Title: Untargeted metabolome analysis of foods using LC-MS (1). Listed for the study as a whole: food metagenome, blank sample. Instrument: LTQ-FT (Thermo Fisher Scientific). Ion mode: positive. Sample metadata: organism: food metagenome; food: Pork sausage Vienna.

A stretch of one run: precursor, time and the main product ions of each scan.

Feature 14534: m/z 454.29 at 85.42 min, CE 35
mass | relative abundance
--- | ---
149.1336 | 3.2
156.9692 | 2.1
177.1909 | 2.5
180.9502 | 2.8
191.2372 | 3.1
195.1471 | 2.4
209.0844 | 2.2
223.2470 | 3.8
241.0609 | 5.4
255.1969 | 8.1
269.1873 | 7.6
275.1465 | 6.9
283.1931 | 10.5
293.3140 | 12.9
297.0854 | 5.7
311.1469 | 4.6
313.2922 | 31.8
325.2089 | 8.3
339.2706 | 5.4
393.2156 | 2.7
395.2432 | 8.7
410.6910 | 2.6
436.2589 | 100.0

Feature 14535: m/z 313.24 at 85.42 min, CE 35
mass | relative abundance
--- | ---
111.8991 | 6.1
112.9721 | 2.6
165.1245 | 2.1
227.0330 | 38.7
228.0412 | 100.0
295.2550 | 14.4

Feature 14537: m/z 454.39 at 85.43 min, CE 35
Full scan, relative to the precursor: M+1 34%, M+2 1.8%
mass | relative abundance
--- | ---
135.1716 | 2.4
181.1641 | 4.9
191.1542 | 2.0
205.0004 | 2.1
227.1115 | 3.3
255.1226 | 3.4
269.2185 | 6.2
275.2925 | 5.1
283.2076 | 3.4
297.2816 | 5.8
311.1897 | 10.4
313.3839 | 40.8
325.1865 | 6.5
339.1876 | 6.3
352.9134 | 2.6
377.3410 | 3.6
393.4037 | 3.5
395.3376 | 20.1
410.2036 | 4.5
436.2135 | 100.0
445.2995 | 3.4

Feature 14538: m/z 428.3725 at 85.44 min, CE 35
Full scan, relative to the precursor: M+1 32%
mass | relative abundance
--- | ---
249.0788 | 7.4
267.1761 | 52.0
311.3886 | 2.6
315.2339 | 3.7
369.3127 | 100.0
410.2029 | 2.5
419.8589 | 2.1

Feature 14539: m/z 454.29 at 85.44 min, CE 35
mass | relative abundance
--- | ---
156.9419 | 4.4
177.1971 | 2.8
195.1562 | 2.4
223.2716 | 2.6
237.1960 | 2.1
241.1892 | 3.5
255.2891 | 5.1
269.2076 | 6.0
297.1818 | 11.4
311.3335 | 7.3
313.2620 | 38.9
325.1876 | 6.7
339.2695 | 7.3
353.3644 | 3.9
393.2711 | 3.7
395.1783 | 17.9
436.2591 | 100.0

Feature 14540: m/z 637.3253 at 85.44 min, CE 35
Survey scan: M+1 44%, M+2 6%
mass | relative abundance
--- | ---
227.0790 | 13.9
312.2526 | 100.0
326.2288 | 72.3
619.4099 | 5.3

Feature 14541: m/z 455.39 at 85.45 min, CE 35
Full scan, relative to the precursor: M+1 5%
mass | relative abundance
--- | ---
156.9343 | 17.2
163.1243 | 11.1
166.9930 | 10.2
191.0256 | 8.6
195.1357 | 12.7
205.1892 | 9.9
223.1918 | 18.7
227.0836 | 18.6
237.2214 | 15.0
241.1727 | 39.7
255.1800 | 52.3
269.2040 | 48.0
276.2664 | 11.6
283.1243 | 62.7
284.2694 | 9.7
293.2692 | 84.2
297.1678 | 56.1
311.1902 | 50.2
313.3032 | 19.7
314.3718 | 35.2
325.1768 | 51.8
326.2910 | 9.8
339.1909 | 36.4
353.3623 | 16.2
395.1887 | 100.0
396.3379 | 12.1
436.1776 | 40.4
437.1566 | 84.7

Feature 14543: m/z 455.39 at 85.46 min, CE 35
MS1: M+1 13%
mass | relative abundance
--- | ---
148.9375 | 9.7
156.9667 | 8.2
167.0836 | 8.2
177.1901 | 10.0
181.2155 | 11.5
195.1762 | 9.4
209.1334 | 15.5
227.1920 | 12.5
237.2822 | 8.6
241.0976 | 13.7
255.0731 | 22.2
269.2068 | 31.0
275.1965 | 37.3
276.3382 | 8.4
283.1770 | 32.9
284.2536 | 10.3
293.3481 | 52.7
297.1599 | 39.2
298.3214 | 9.3
311.2442 | 38.7
325.1578 | 24.6
326.1650 | 9.1
339.2403 | 29.3
340.3499 | 10.8
353.2783 | 9.6
395.3317 | 47.1
396.2900 | 17.1
437.2509 | 100.0

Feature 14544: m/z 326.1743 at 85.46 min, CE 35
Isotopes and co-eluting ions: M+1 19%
mass | relative abundance
--- | ---
97.9225 | 10.5
130.9225 | 4.7
136.1367 | 4.8
160.9698 | 13.0
165.1004 | 33.9
166.1262 | 8.4
174.9917 | 4.3
197.1512 | 8.5
198.1004 | 4.5
203.0418 | 15.9
204.0719 | 20.8
205.1911 | 14.1
213.1766 | 14.2
214.1735 | 7.8
225.1708 | 6.1
227.0046 | 86.3
228.1072 | 62.5
229.1204 | 15.1
230.1912 | 6.8
237.1845 | 8.9
238.1588 | 4.8
255.1096 | 100.0
256.1555 | 59.7
257.1750 | 9.0
258.1139 | 5.1
285.1602 | 4.4
295.0180 | 4.8
309.3471 | 35.4

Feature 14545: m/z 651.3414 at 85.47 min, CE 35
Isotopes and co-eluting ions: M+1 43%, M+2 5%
mass | relative abundance
--- | ---
326.2791 | 100.0

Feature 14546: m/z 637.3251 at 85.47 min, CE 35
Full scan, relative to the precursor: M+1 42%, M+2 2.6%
mass | relative abundance
--- | ---
198.9385 | 3.0
225.2311 | 2.6
227.0978 | 9.0
228.2874 | 2.9
312.1508 | 72.4
313.2708 | 71.6
325.2402 | 2.3
326.2593 | 74.6
327.2323 | 100.0
346.3049 | 3.1
349.9099 | 4.0
366.9804 | 2.9
414.2072 | 2.3
431.1844 | 2.5
448.3566 | 3.2
501.2212 | 4.0
503.9605 | 2.5
507.4186 | 3.8
518.0596 | 2.0
553.0566 | 4.9
582.6789 | 2.1
593.4452 | 2.0
594.3582 | 7.8
602.4548 | 10.2
606.6165 | 13.6
619.7620 | 7.4
621.0691 | 6.0
623.4822 | 2.2

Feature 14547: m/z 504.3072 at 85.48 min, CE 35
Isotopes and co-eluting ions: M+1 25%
mass | relative abundance
--- | ---
271.2661 | 5.4
289.3357 | 4.0
363.3018 | 100.0
443.1515 | 2.6
486.2567 | 75.0

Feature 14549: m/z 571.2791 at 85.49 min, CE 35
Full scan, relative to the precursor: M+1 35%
mass | relative abundance
--- | ---
200.9726 | 2.3
286.2418 | 15.7
312.2632 | 3.9
322.2687 | 2.6
336.3463 | 2.7
357.1044 | 3.9
364.3129 | 3.6
385.3190 | 3.0
401.1146 | 7.6
444.2458 | 81.6
449.3852 | 9.5
458.3293 | 13.9
468.2078 | 2.0
486.1978 | 100.0
552.0927 | 3.8
553.0927 | 5.6

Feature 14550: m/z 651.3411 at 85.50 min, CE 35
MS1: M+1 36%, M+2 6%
mass | relative abundance
--- | ---
326.1734 | 100.0

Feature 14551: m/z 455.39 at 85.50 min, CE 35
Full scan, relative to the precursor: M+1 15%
mass | relative abundance
--- | ---
139.1472 | 9.6
157.0332 | 18.1
163.1441 | 13.6
167.1698 | 9.4
181.1292 | 14.3
191.1206 | 9.7
195.2371 | 13.1
205.1479 | 10.8
209.1469 | 13.4
223.1863 | 16.8
227.1721 | 18.8
241.0778 | 23.2
255.1614 | 37.9
269.2059 | 51.2
275.2554 | 42.2
283.1317 | 54.9
284.1884 | 17.5
293.2583 | 86.0
294.2423 | 13.0
297.1976 | 43.4
311.3043 | 60.5
314.2684 | 36.2
325.1277 | 54.2
339.2484 | 42.3
395.2260 | 89.6
396.3771 | 27.3
436.3405 | 33.2
437.2968 | 100.0

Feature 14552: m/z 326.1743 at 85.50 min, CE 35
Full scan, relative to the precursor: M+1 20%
mass | relative abundance
--- | ---
97.9878 | 12.5
130.9331 | 2.9
135.0291 | 3.1
150.0980 | 2.5
161.0690 | 9.4
164.1856 | 4.2
165.0570 | 31.1
166.1531 | 7.4
185.0937 | 3.7
187.1389 | 5.0
197.1467 | 6.7
203.2603 | 2.8
204.1460 | 19.7
205.1312 | 6.9
213.1523 | 7.8
225.0402 | 4.7
227.0726 | 82.5
228.0835 | 33.0
229.1637 | 9.8
230.2277 | 3.4
237.0482 | 8.7
238.0674 | 2.6
239.1164 | 3.0
255.1028 | 100.0
256.1012 | 35.9
257.1153 | 7.7
258.0516 | 4.0
309.2375 | 7.4

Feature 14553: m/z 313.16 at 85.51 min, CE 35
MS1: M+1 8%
mass | relative abundance
--- | ---
112.0148 | 8.4
113.1062 | 3.8
164.0516 | 3.7
227.0027 | 67.8
228.0852 | 100.0
277.2494 | 3.5
295.0648 | 31.0

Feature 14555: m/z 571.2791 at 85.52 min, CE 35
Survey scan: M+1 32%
mass | relative abundance
--- | ---
201.1590 | 5.1
286.1848 | 20.4
331.2307 | 3.9
338.1996 | 2.1
357.0045 | 6.6
364.2024 | 4.6
373.0659 | 2.3
401.0898 | 2.3
442.4128 | 3.1
444.2864 | 67.4
449.3572 | 12.6
458.3658 | 14.2
486.2181 | 100.0
552.5363 | 5.8

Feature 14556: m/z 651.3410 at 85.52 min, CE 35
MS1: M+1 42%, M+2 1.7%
mass | relative abundance
--- | ---
326.1784 | 100.0

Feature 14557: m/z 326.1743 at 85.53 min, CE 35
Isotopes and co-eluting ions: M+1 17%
mass | relative abundance
--- | ---
97.8690 | 16.4
130.9940 | 4.4
161.0831 | 11.9
165.0714 | 37.5
166.0652 | 25.0
186.1229 | 4.6
187.1180 | 6.9
188.1894 | 5.1
197.1450 | 6.8
198.0468 | 6.9
202.9688 | 8.7
204.1138 | 27.0
205.1162 | 11.9
213.0981 | 13.9
214.2088 | 4.9
225.0323 | 4.7
227.0922 | 66.2
228.1667 | 89.6
229.2404 | 10.9
230.2180 | 12.4
237.0960 | 10.0
238.1035 | 8.8
255.1236 | 79.5
256.1835 | 100.0
257.1674 | 5.3
258.2071 | 9.0
284.2528 | 4.5
309.3303 | 34.9

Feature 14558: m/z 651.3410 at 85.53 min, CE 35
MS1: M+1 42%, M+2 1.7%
mass | relative abundance
--- | ---
227.1246 | 2.8
326.1742 | 100.0
327.2365 | 99.9
450.2952 | 2.5
490.3260 | 2.2
634.4233 | 2.2

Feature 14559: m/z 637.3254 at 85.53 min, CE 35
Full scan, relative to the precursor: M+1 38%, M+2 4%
mass | relative abundance
--- | ---
200.0646 | 3.3
200.9835 | 2.8
227.1667 | 22.0
228.1522 | 15.9
312.1064 | 92.2
313.1725 | 100.0
326.1771 | 80.3
327.2895 | 99.9
351.2309 | 3.5
431.0151 | 5.3
456.3010 | 2.7
478.5690 | 3.0
494.4930 | 2.4
502.3744 | 4.6
524.5197 | 2.9
552.6968 | 3.9
563.3403 | 2.5
578.4671 | 3.6
593.8361 | 3.3
596.3835 | 2.2
605.6167 | 10.9
607.0476 | 2.1
609.6547 | 2.7
617.3648 | 2.3
619.8625 | 6.4
620.7382 | 4.4
628.3492 | 2.8
629.5555 | 10.8

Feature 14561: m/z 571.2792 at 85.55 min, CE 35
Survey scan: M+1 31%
mass | relative abundance
--- | ---
201.0857 | 2.8
286.2709 | 25.5
312.2664 | 5.1
338.2835 | 2.5
357.1745 | 6.1
364.2689 | 2.8
373.2180 | 4.3
385.3528 | 2.1
401.1483 | 9.0
442.3688 | 3.8
444.2614 | 84.0
449.2947 | 12.2
458.3284 | 13.9
468.4008 | 2.0
486.1889 | 100.0
552.2012 | 16.6
553.2484 | 6.1

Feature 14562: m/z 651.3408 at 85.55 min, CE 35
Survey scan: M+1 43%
mass | relative abundance
--- | ---
326.1554 | 100.0
327.3014 | 73.1
529.4711 | 2.1
633.4022 | 2.9

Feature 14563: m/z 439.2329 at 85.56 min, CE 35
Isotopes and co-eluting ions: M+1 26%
mass | relative abundance
--- | ---
326.1947 | 100.0

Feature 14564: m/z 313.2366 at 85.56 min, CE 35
mass | relative abundance
--- | ---
111.9252 | 8.6
112.9401 | 3.4
164.0598 | 2.5
165.0880 | 2.7
227.1297 | 47.6
228.1212 | 100.0
277.3425 | 3.1
295.1533 | 31.0

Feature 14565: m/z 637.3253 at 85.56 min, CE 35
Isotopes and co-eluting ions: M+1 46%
mass | relative abundance
--- | ---
197.0491 | 4.3
227.1584 | 21.6
228.2050 | 11.4
229.1993 | 3.5
311.0180 | 2.6
312.2019 | 100.0
313.1567 | 87.6
326.2276 | 80.1
327.2629 | 94.8
351.2347 | 6.1
368.0467 | 2.8
403.2326 | 3.1
470.3912 | 4.6
501.3698 | 3.6
503.2827 | 2.3
552.3253 | 4.6
554.5580 | 3.3
592.0222 | 4.0
596.6795 | 3.7
608.5638 | 2.5
619.1133 | 3.4
620.0859 | 6.7
621.4501 | 4.8
623.1765 | 2.9
629.9634 | 4.4

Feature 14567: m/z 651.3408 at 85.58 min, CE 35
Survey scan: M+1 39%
mass | relative abundance
--- | ---
227.1456 | 3.2
326.1993 | 100.0
327.2274 | 96.1

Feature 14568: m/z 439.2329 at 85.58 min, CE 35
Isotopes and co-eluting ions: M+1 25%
mass | relative abundance
--- | ---
326.2558 | 100.0
420.3635 | 3.3
421.3955 | 3.4

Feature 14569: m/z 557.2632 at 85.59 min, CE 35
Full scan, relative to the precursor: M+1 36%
mass | relative abundance
--- | ---
166.0805 | 4.1
283.3043 | 3.2
472.3162 | 100.0
485.7143 | 2.2
486.3286 | 34.4

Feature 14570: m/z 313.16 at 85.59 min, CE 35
mass | relative abundance
--- | ---
111.9397 | 10.0
112.9868 | 2.8
164.0928 | 3.0
227.0698 | 100.0
228.0575 | 89.4
295.0994 | 11.7

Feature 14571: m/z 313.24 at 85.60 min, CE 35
mass | relative abundance
--- | ---
111.9165 | 7.4
112.9786 | 2.5
164.0573 | 2.3
227.0860 | 43.3
228.0674 | 100.0
295.1271 | 12.3

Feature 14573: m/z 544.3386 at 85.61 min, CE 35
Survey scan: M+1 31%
mass | relative abundance
--- | ---
184.0883 | 67.9
526.3928 | 100.0

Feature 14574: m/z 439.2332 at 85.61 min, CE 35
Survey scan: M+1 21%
mass | relative abundance
--- | ---
326.1818 | 100.0

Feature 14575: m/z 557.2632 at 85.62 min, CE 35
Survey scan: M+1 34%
mass | relative abundance
--- | ---
165.9745 | 2.0
472.2815 | 100.0
486.2954 | 32.8

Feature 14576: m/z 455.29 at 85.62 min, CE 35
mass | relative abundance
--- | ---
149.0453 | 11.9
153.0624 | 8.5
156.9493 | 15.2
163.0617 | 13.1
191.2150 | 10.9
199.0828 | 14.3
209.0821 | 10.8
219.2480 | 25.5
227.0941 | 10.3
237.2861 | 9.9
255.1616 | 29.4
269.1804 | 41.5
275.2083 | 52.6
283.1251 | 43.6
284.2110 | 7.9
293.2912 | 71.3
297.1807 | 40.6
298.2144 | 8.0
311.2880 | 58.8
313.2914 | 28.8
314.3925 | 40.1
325.2347 | 44.7
339.1617 | 40.1
353.2600 | 18.3
395.2614 | 100.0
396.2234 | 23.1
436.2282 | 87.1
437.1414 | 84.8

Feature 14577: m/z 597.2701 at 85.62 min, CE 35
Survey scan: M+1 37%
mass | relative abundance
--- | ---
402.3037 | 7.7
416.3560 | 2.2
429.4199 | 2.9
520.5109 | 2.1
522.8458 | 2.6
523.4578 | 5.7
524.4376 | 3.7
537.3977 | 6.4
547.3746 | 2.6
548.3457 | 2.8
562.3925 | 5.4
565.3658 | 45.4
566.4026 | 4.7
567.3370 | 3.5
568.3184 | 4.7
569.3741 | 2.3
579.3248 | 65.8
580.3865 | 12.8
582.3528 | 100.0
583.3795 | 21.2

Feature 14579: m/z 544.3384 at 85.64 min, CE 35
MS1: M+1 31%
mass | relative abundance
--- | ---
184.0874 | 72.9
526.3984 | 100.0

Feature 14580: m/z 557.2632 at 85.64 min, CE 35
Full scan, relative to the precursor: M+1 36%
mass | relative abundance
--- | ---
166.1391 | 2.2
472.2000 | 100.0
486.1794 | 35.1
538.5067 | 2.0

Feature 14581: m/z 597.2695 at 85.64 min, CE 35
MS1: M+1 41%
mass | relative abundance
--- | ---
402.3195 | 9.4
429.3091 | 2.1
520.1626 | 2.6
523.2729 | 5.8
524.3145 | 2.9
536.1993 | 2.2
537.4194 | 4.8
538.3803 | 2.5
548.3835 | 2.2
562.3267 | 5.9
565.2637 | 41.3
566.3275 | 3.0
567.3823 | 4.1
568.3264 | 4.9
569.4780 | 2.3
579.3297 | 66.9
580.3591 | 10.3
582.3333 | 100.0
583.4535 | 16.3

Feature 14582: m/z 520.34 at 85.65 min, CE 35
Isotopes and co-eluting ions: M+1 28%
mass | relative abundance
--- | ---
184.0865 | 76.1
502.3939 | 100.0

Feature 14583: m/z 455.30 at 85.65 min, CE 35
mass | relative abundance
--- | ---
156.9388 | 20.9
167.0017 | 11.0
177.0954 | 12.7
181.0578 | 9.8
195.1250 | 12.5
205.2260 | 9.9
209.2435 | 8.1
219.1602 | 6.9
227.1069 | 20.2
241.0871 | 26.5
255.1916 | 29.3
269.2331 | 37.4
275.2830 | 39.1
283.1840 | 48.7
284.2801 | 9.7
293.2268 | 50.2
294.1524 | 9.2
297.2057 | 45.5
298.0673 | 7.7
311.1819 | 42.7
314.3087 | 26.3
325.2223 | 29.0
339.2969 | 29.1
340.3639 | 7.5
395.2435 | 100.0
396.4032 | 13.2
436.1869 | 37.8
437.2945 | 84.4

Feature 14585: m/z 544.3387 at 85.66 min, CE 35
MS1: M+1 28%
mass | relative abundance
--- | ---
184.0903 | 65.2
526.3960 | 100.0

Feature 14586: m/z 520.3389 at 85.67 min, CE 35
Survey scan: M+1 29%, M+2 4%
mass | relative abundance
--- | ---
184.0910 | 76.6
502.4947 | 100.0

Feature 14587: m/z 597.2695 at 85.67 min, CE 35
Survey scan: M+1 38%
mass | relative abundance
--- | ---
402.3031 | 8.3
429.4093 | 3.1
510.3965 | 2.1
520.4641 | 2.9
523.2473 | 5.0
524.3978 | 2.9
537.4321 | 5.2
548.4493 | 2.8
562.2711 | 4.4
565.3124 | 40.8
566.3401 | 3.8
567.3766 | 3.6
568.4179 | 4.2
579.3260 | 61.8
580.3876 | 11.2
582.3176 | 100.0
583.3925 | 21.1

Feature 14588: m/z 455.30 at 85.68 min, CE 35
mass | relative abundance
--- | ---
156.9451 | 21.7
209.2251 | 20.1
219.2219 | 13.4
223.2173 | 18.8
227.1376 | 14.3
237.2719 | 15.0
241.0779 | 29.9
255.0912 | 47.4
256.1812 | 11.5
269.1668 | 55.1
275.2744 | 55.2
276.1801 | 14.1
283.2325 | 56.2
283.9850 | 13.7
293.2548 | 77.8
294.1424 | 15.7
297.2803 | 42.7
311.1997 | 46.7
313.3702 | 17.8
314.3340 | 43.4
325.2965 | 47.1
326.1108 | 18.5
339.2309 | 35.6
353.1243 | 14.2
395.2165 | 100.0
396.1447 | 27.3
436.3518 | 37.2
437.2066 | 84.6

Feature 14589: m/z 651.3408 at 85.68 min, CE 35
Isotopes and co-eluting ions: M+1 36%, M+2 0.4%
mass | relative abundance
--- | ---
259.0935 | 2.9
326.2356 | 90.6
327.2896 | 100.0
328.2479 | 89.6
407.0629 | 6.0
467.5153 | 3.5
471.0910 | 2.0
473.2908 | 2.5
504.3952 | 3.6
516.4802 | 2.1
523.5245 | 2.7
539.6743 | 3.0
567.9421 | 6.5
595.5291 | 5.5
607.5338 | 3.0
621.3737 | 3.5
629.4758 | 6.4
635.5596 | 32.3

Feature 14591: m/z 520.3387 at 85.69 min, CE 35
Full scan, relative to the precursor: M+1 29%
mass | relative abundance
--- | ---
183.9805 | 61.3
502.3965 | 100.0

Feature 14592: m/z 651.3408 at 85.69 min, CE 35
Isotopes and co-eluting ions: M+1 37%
mass | relative abundance
--- | ---
227.2188 | 6.2
323.1493 | 3.0
326.1979 | 67.1
327.2007 | 100.0
328.3145 | 63.3
410.9691 | 5.7
568.1273 | 4.9
596.5104 | 2.0
617.3093 | 4.9
635.6339 | 11.6
639.5605 | 6.0

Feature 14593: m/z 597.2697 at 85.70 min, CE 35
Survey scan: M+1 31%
mass | relative abundance
--- | ---
402.2686 | 8.0
403.1785 | 3.3
509.7156 | 4.7
523.3095 | 4.6
524.4688 | 5.7
537.5443 | 3.6
539.4244 | 2.1
548.4949 | 3.0
554.5201 | 2.7
562.2038 | 5.9
563.3313 | 3.8
565.3426 | 22.8
566.3663 | 15.8
567.2950 | 3.3
569.5618 | 2.5
579.3979 | 45.0
580.3940 | 22.7
582.3649 | 100.0
583.4420 | 39.2

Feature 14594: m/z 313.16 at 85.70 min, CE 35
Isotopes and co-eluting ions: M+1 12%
mass | relative abundance
--- | ---
111.9362 | 11.2
113.0383 | 2.6
164.0541 | 2.7
227.0648 | 100.0
228.1591 | 73.7
295.2362 | 4.9
